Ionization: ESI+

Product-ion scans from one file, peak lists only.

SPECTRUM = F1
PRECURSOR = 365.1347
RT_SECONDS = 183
mz;abundance
89.941;136
96.962;506
100.076;222
112.957;241
113.964;495
117.935;155
118.087;480
130.968;602
141.959;171
145.029;175
147.045;445
158.962;399
163.040;1000
170.118;184
171.150;138
177.055;410
189.128;283
194.118;275
197.118;181
207.138;138
219.103;228
224.128;525
225.140;158
279.094;801
280.097;181
325.092;255
354.284;135
365.135;225
$$$$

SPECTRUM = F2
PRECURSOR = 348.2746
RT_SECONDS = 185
mz;abundance
89.941;156
96.962;506
97.967;92
100.076;146
112.957;272
113.965;311
115.964;107
117.936;187
118.087;340
128.952;155
130.967;644
137.060;113
137.988;114
141.960;113
147.045;371
158.962;459
163.040;122
171.150;93
177.056;189
194.119;182
222.114;266
224.128;374
263.972;169
279.094;495
280.098;87
287.055;223
315.087;167
348.275;1000
$$$$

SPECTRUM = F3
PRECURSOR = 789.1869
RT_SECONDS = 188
mz;abundance
789.187;1000
$$$$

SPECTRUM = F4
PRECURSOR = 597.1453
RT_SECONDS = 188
mz;abundance
597.145;1000
$$$$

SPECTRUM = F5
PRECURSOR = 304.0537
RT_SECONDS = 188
mz;abundance
96.962;94
100.076;35
112.956;54
113.964;53
117.936;34
118.087;84
125.060;46
130.967;118
158.962;78
163.040;249
163.112;185
181.123;422
182.126;55
194.118;41
222.113;29
224.128;97
259.081;43
273.040;28
279.094;134
295.102;44
301.035;120
302.040;28
304.054;1000
$$$$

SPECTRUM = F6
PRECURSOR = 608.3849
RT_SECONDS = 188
mz;abundance
72.938;91
89.940;219
96.962;838
97.968;126
98.962;101
100.076;173
102.014;84
112.956;405
113.964;500
114.971;86
115.965;179
117.935;245
118.087;274
128.952;261
130.967;1000
137.988;203
139.988;114
141.959;211
145.930;91
158.962;673
171.150;130
171.994;89
186.957;102
194.118;190
224.129;260
279.094;430
280.097;81
354.285;172
$$$$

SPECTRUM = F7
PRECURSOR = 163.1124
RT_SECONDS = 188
mz;abundance
163.112;1000
$$$$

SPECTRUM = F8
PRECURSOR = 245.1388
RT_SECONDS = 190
mz;abundance
67.053;506
68.998;408
84.932;421
103.053;415
105.071;835
107.085;421
115.052;454
123.084;454
131.095;1000
136.120;546
163.108;585
169.075;572
177.042;579
207.070;395
$$$$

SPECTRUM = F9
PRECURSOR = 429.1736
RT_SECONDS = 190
mz;abundance
96.962;106
112.957;51
113.964;70
118.087;90
130.967;121
144.103;236
158.962;90
163.040;54
163.112;82
169.087;198
181.123;73
191.107;47
207.138;46
209.118;80
224.129;101
227.129;159
245.139;97
263.056;73
279.094;109
296.223;116
301.035;66
303.051;1000
304.054;181
310.202;254
311.204;53
312.217;177
425.108;55
429.174;266
$$$$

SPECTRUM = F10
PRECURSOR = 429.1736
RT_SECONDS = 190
mz;abundance
98.982;21
267.122;1000
268.124;121
429.172;228
$$$$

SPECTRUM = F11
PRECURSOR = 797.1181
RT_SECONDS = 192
mz;abundance
105.034;31
133.029;171
134.034;24
147.047;29
153.018;25
161.022;27
163.041;64
189.056;63
203.035;35
215.039;24
246.049;34
257.045;748
258.050;117
269.046;21
285.042;98
286.047;31
287.055;1000
288.059;120
361.070;70
389.065;405
390.065;123
391.081;29
417.058;162
418.065;62
419.078;82
420.073;23
445.053;49
447.069;69
$$$$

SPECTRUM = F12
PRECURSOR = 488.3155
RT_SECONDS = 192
mz;abundance
89.941;163
96.962;586
100.077;142
112.956;282
113.964;381
117.935;190
118.088;318
128.952;141
130.967;705
141.959;136
151.077;159
158.962;486
189.092;127
194.118;184
219.102;610
224.129;319
279.094;551
287.129;280
313.143;488
331.154;1000
332.157;213
342.146;344
354.286;127
360.157;530
361.161;145
397.165;370
433.112;235
488.315;150
$$$$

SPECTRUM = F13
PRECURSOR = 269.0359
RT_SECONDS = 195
mz;abundance
55.937;381
59.032;533
65.086;320
74.955;310
80.948;345
81.936;391
82.959;482
82.995;330
91.054;482
105.968;315
113.978;1000
132.904;386
137.866;391
141.971;675
157.881;316
171.862;472
197.865;396
212.121;310
212.885;437
$$$$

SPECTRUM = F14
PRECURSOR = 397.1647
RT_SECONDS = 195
mz;abundance
397.165;1000
$$$$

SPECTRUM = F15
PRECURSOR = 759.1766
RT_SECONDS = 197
mz;abundance
759.177;1000
$$$$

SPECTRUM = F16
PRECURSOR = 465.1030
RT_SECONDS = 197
mz;abundance
465.103;1000
$$$$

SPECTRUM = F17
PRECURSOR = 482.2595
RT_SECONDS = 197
mz;abundance
117.034;25
118.087;28
135.045;66
145.029;104
147.045;137
163.040;1000
163.101;58
164.043;114
165.050;22
181.050;85
224.128;30
279.093;43
293.031;25
295.048;136
296.053;24
303.050;29
323.055;30
455.061;190
456.065;50
471.056;107
472.060;37
473.071;79
474.074;21
482.259;40
$$$$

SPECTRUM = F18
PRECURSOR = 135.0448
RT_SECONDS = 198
mz;abundance
135.045;1000
$$$$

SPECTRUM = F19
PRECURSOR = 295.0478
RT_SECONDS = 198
mz;abundance
135.045;70
163.040;1000
295.048;132
$$$$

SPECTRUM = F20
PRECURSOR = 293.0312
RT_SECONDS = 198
mz;abundance
265.035;610
293.031;1000
$$$$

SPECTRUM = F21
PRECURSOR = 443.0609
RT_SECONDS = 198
mz;abundance
293.031;1000
443.061;605
$$$$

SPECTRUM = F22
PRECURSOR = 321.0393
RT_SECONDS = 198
mz;abundance
321.039;1000
$$$$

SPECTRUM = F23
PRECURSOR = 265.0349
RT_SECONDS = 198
mz;abundance
265.035;1000
$$$$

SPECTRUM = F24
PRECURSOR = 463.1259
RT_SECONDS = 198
mz;abundance
463.126;1000
$$$$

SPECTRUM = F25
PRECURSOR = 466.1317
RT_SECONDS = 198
mz;abundance
165.019;241
167.025;119
284.060;125
298.077;116
299.052;165
300.055;358
301.062;132
313.071;443
314.074;519
315.077;1000
316.081;191
325.068;106
326.071;148
329.066;128
330.063;274
339.083;132
340.085;188
341.092;177
343.081;224
344.083;269
345.086;710
346.092;120
355.107;151
369.088;315
381.090;202
393.088;113
411.099;193
429.109;121
$$$$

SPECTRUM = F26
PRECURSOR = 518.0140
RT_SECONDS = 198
mz;abundance
96.961;31
130.967;35
158.962;23
224.129;21
279.093;22
301.035;44
303.051;1000
303.134;59
304.054;184
305.055;35
449.109;108
450.112;28
465.103;431
466.106;97
467.108;24
487.085;22
$$$$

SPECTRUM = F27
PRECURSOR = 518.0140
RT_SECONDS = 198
mz;abundance
109.104;36
137.062;80
173.062;35
281.953;40
281.992;38
282.970;38
282.978;61
298.966;51
303.049;36
309.957;54
310.960;68
326.960;30
327.964;93
338.958;142
339.963;99
339.971;42
340.970;42
354.949;78
355.960;341
356.968;1000
357.975;263
358.978;37
373.973;159
374.977;57
415.986;94
416.978;73
427.990;44
441.999;37
$$$$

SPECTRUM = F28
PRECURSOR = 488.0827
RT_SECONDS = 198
mz;abundance
293.031;243
443.061;147
444.064;36
488.083;1000
$$$$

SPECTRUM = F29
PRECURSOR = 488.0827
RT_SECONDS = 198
mz;abundance
77.039;256
89.039;36
105.034;477
106.038;34
117.034;65
121.029;66
123.044;53
133.029;1000
134.034;129
135.045;106
137.024;51
145.029;113
149.024;68
161.023;47
163.040;478
164.042;36
165.070;26
179.035;50
221.058;40
237.053;43
249.055;35
255.063;29
265.035;377
266.040;47
283.061;30
293.041;31
295.057;59
321.041;25
$$$$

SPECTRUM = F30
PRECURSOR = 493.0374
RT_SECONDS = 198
mz;abundance
488.083;1000
489.084;254
493.037;129
$$$$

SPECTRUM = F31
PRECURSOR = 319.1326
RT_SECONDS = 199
mz;abundance
96.962;99
100.077;24
112.957;28
113.964;67
117.935;28
118.087;57
128.952;27
130.967;79
137.988;21
141.959;21
147.045;64
158.962;87
163.040;40
171.150;21
191.144;40
194.119;29
224.129;64
279.094;78
287.057;53
301.036;109
302.038;23
303.051;1000
303.134;36
304.054;172
305.056;29
319.134;69
$$$$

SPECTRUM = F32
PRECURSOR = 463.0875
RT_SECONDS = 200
mz;abundance
463.088;1000
$$$$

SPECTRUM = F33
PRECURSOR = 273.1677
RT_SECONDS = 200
mz;abundance
55.934;92
71.936;122
78.046;79
93.070;71
97.969;106
104.055;76
110.979;85
127.055;85
128.060;141
130.923;242
144.872;69
148.915;83
153.019;93
156.093;78
157.973;74
160.998;70
181.069;75
192.982;133
198.867;71
273.166;1000
$$$$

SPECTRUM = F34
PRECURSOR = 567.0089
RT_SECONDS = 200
mz;abundance
96.962;52
113.964;57
118.087;61
130.967;62
135.044;49
145.029;68
163.040;744
164.043;87
181.050;60
224.129;69
265.034;63
279.093;61
293.032;116
295.048;103
301.034;112
303.050;447
304.053;77
443.060;56
455.061;309
456.064;81
471.056;401
472.060;140
473.070;124
479.083;1000
480.086;230
488.082;360
489.085;96
516.113;52
$$$$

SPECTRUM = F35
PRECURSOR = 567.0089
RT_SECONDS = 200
mz;abundance
97.028;89
105.033;102
133.028;132
134.037;276
135.043;95
145.029;313
146.976;75
163.041;353
177.969;95
187.958;697
188.965;401
189.967;186
205.964;202
215.956;615
216.958;1000
217.967;196
233.968;161
257.107;112
263.041;81
303.049;86
322.997;97
377.981;127
378.992;114
393.965;87
394.993;75
402.757;84
421.093;98
525.989;83
$$$$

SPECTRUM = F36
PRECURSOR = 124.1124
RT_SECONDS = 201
mz;abundance
79.056;365
83.049;167
108.082;162
124.116;1000
$$$$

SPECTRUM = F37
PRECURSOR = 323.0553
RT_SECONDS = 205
mz;abundance
323.055;1000
$$$$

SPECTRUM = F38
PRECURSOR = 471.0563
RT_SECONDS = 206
mz;abundance
323.055;166
471.056;1000
$$$$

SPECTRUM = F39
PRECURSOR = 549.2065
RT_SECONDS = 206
mz;abundance
91.058;57
122.037;55
131.049;41
136.043;40
136.077;173
137.062;472
143.048;39
146.060;81
166.091;39
167.070;42
173.058;41
174.056;229
181.050;133
188.037;42
202.053;492
203.051;61
204.065;66
224.074;40
234.078;1000
235.078;100
266.110;56
267.085;43
287.107;95
357.107;54
357.136;58
358.137;48
387.152;88
549.200;102
$$$$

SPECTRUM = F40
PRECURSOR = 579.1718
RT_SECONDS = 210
mz;abundance
579.172;1000
$$$$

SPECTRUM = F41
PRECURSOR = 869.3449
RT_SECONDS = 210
mz;abundance
166.087;597
293.098;241
333.145;277
339.135;320
351.097;1000
366.118;247
371.125;236
383.123;759
385.138;240
397.139;233
454.139;253
472.152;585
486.167;425
504.176;265
518.192;556
536.202;500
550.215;302
657.258;568
658.259;294
680.245;511
681.248;301
712.274;250
713.280;635
714.282;306
730.281;833
731.287;332
837.316;407
869.348;334
$$$$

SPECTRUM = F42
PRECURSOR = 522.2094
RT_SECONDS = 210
mz;abundance
137.060;180
161.062;293
195.082;106
221.095;121
223.075;192
225.092;130
237.092;114
238.098;161
248.085;112
249.089;115
251.072;117
253.087;235
265.085;234
266.093;274
267.100;109
268.074;123
281.079;172
283.097;226
286.118;110
299.127;104
309.110;111
310.120;232
311.127;243
327.123;1000
328.127;233
330.145;178
342.146;861
343.150;197
$$$$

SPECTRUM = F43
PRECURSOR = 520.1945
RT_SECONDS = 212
mz;abundance
137.060;391
161.063;719
162.067;530
165.071;271
191.087;406
195.078;300
207.083;261
219.081;383
220.084;250
222.070;249
223.081;242
234.072;297
237.090;341
247.076;437
248.082;250
249.091;274
253.088;417
265.083;298
266.094;248
267.106;302
281.077;336
283.093;331
309.112;279
325.106;1000
327.122;870
340.130;793
341.132;313
342.145;640
$$$$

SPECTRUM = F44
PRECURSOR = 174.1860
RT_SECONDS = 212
mz;abundance
72.937;262
89.043;231
89.941;418
91.054;138
96.963;233
112.955;330
113.952;167
113.961;212
114.056;142
131.964;185
144.081;188
156.173;185
158.099;140
174.184;1000
$$$$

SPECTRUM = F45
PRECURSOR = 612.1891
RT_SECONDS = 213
mz;abundance
130.967;25
279.093;21
301.072;85
463.124;33
609.182;1000
609.300;54
610.185;321
$$$$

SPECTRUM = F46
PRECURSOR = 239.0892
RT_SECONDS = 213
mz;abundance
72.937;76
89.940;203
96.961;837
97.967;126
98.962;126
100.076;169
102.014;93
112.956;390
113.964;472
114.971;85
115.965;212
117.936;273
118.087;269
128.951;286
130.967;1000
137.988;217
139.988;133
141.959;177
145.930;78
158.962;725
171.150;137
171.993;103
186.957;130
194.118;202
217.107;112
222.113;80
224.128;265
239.089;82
$$$$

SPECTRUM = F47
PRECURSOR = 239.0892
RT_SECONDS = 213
mz;abundance
72.940;574
75.026;954
81.068;1000
103.056;566
112.952;760
116.934;535
133.089;682
135.014;628
155.067;582
159.022;558
177.037;884
207.029;473
218.902;760
228.129;488
$$$$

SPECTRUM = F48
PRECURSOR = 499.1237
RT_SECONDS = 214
mz;abundance
499.124;1000
$$$$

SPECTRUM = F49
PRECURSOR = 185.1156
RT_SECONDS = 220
mz;abundance
72.940;154
83.085;100
84.943;174
88.027;233
90.945;113
96.964;134
97.967;275
98.962;1000
99.969;485
100.968;213
101.964;216
115.964;110
128.069;200
135.944;116
142.123;120
145.957;146
170.130;121
185.115;741
$$$$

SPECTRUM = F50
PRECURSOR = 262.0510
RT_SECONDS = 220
mz;abundance
55.935;157
74.955;233
77.043;212
86.954;361
97.982;258
99.960;295
100.934;1000
101.942;182
103.054;194
109.982;474
117.935;400
117.957;138
121.088;122
127.992;817
128.999;389
130.942;593
131.946;132
143.989;150
145.965;165
147.008;177
156.049;141
160.973;257
171.984;279
173.025;165
173.997;139
175.980;148
232.037;236
262.052;179
$$$$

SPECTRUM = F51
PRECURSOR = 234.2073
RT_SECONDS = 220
mz;abundance
89.941;36
96.962;139
97.967;17
98.962;19
100.076;23
102.014;13
112.957;73
113.964;71
115.965;33
117.936;47
118.087;50
128.952;39
130.967;166
137.988;29
139.989;25
141.960;25
145.930;18
158.962;116
171.150;19
171.993;16
185.116;88
186.957;18
194.118;25
203.180;29
221.190;30
222.114;16
224.128;48
234.207;1000
$$$$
